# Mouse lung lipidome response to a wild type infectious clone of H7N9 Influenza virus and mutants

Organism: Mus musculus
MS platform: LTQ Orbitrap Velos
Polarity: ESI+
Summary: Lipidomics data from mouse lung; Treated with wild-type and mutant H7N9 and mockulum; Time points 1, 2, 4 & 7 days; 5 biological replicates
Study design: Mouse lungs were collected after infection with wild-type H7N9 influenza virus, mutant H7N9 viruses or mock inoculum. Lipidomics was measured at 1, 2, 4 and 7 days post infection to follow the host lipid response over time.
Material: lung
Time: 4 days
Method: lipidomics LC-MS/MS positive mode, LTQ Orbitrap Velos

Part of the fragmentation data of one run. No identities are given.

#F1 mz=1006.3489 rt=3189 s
strong (>30%): 355.1025 459.2108 560.2858 602.5002 728.5836 818.6208 864.4307 888.8853 918.5896 945.9775 960.5948 973.7368 988.1124
medium (5-30%): 354.2162 567.5504 788.5898 860.7272 866.7323 947.8186 948.6105 969.7283 988.9360

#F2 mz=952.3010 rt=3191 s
strong (>30%): 355.0990 429.0793 889.2340
medium (5-30%): 267.1234 281.0714 341.1641 371.0731 445.1466 503.3184 577.0120
weak (<5%): 250.9640 325.0134 519.3354 893.6959 935.9753

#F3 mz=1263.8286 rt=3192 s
strong (>30%): 955.8834 956.8853 971.8444 972.9069
medium (5-30%): 312.3401 556.8011 613.7452 614.6596 615.8715 630.8049 631.7872 632.7527 657.6024 748.6937 758.6255 794.1251 794.8363 957.8918 974.0685 1204.3379 1207.7891 1246.1689

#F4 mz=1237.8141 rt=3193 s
strong (>30%): 588.7347 929.8331 930.8751
medium (5-30%): 586.5720 587.6527 590.8856 604.8699 605.7596 606.7374 758.7043 766.9709 768.8400 928.8992 1220.6470
weak (<5%): 372.3426 458.3247 480.5230 494.4199 548.4184 861.6958 936.7761 1219.9187

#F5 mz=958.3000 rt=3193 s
strong (>30%): 356.1294 357.1252 359.0188 431.1918 432.1441 895.1603
medium (5-30%): 266.9621 283.0996 348.0763 358.0622 430.1178 434.0894 447.1867 448.1626 657.3672 757.0074 841.3657 877.2169 877.8483 880.9683 898.0911 900.7976

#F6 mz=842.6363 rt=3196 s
strong (>30%): 184.0733 207.0529
medium (5-30%): 146.9819 305.9809 659.5033
weak (<5%): 104.1070 125.0002 208.0560 637.5228 657.5796

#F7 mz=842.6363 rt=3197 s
strong (>30%): 657.6306 701.6930 783.5492
medium (5-30%): 183.9834 207.0569 305.9676 636.6924 655.6809 656.6290 659.6466 782.6555 824.6392
weak (<5%): 784.6871

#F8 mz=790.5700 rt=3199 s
strong (>30%): 184.0323 605.5507 649.5067
medium (5-30%): 550.3579
weak (<5%): 480.3630

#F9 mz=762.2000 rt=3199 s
strong (>30%): 184.0733
medium (5-30%): 185.0771 186.0778 355.0705
weak (<5%): 356.0706 357.0667 621.4843

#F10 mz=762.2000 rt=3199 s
strong (>30%): 184.0563 185.0392 355.0716 357.0746 371.0923 372.1011 373.0921
medium (5-30%): 186.0204 267.0492 269.1240 356.1064 429.1971 430.1880 431.0771 445.2272 446.1581 447.1907 577.5728 621.5035 719.5267
weak (<5%): 376.3390 449.1310

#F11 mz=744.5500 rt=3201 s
strong (>30%): 603.5754
medium (5-30%): 184.0182 575.5602 601.6084 602.6226 684.5311 685.5245
weak (<5%): 604.3151

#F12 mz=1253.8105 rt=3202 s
strong (>30%): 496.5131 619.5327 758.6582 962.7889 1235.7787
medium (5-30%): 551.2118 629.3974 640.2062 724.8218 746.6066 801.0856 807.8695 862.7344 868.7018 941.3175 998.4789 1012.5740 1041.9022 1110.2760 1177.7151 1190.1741 1236.8103
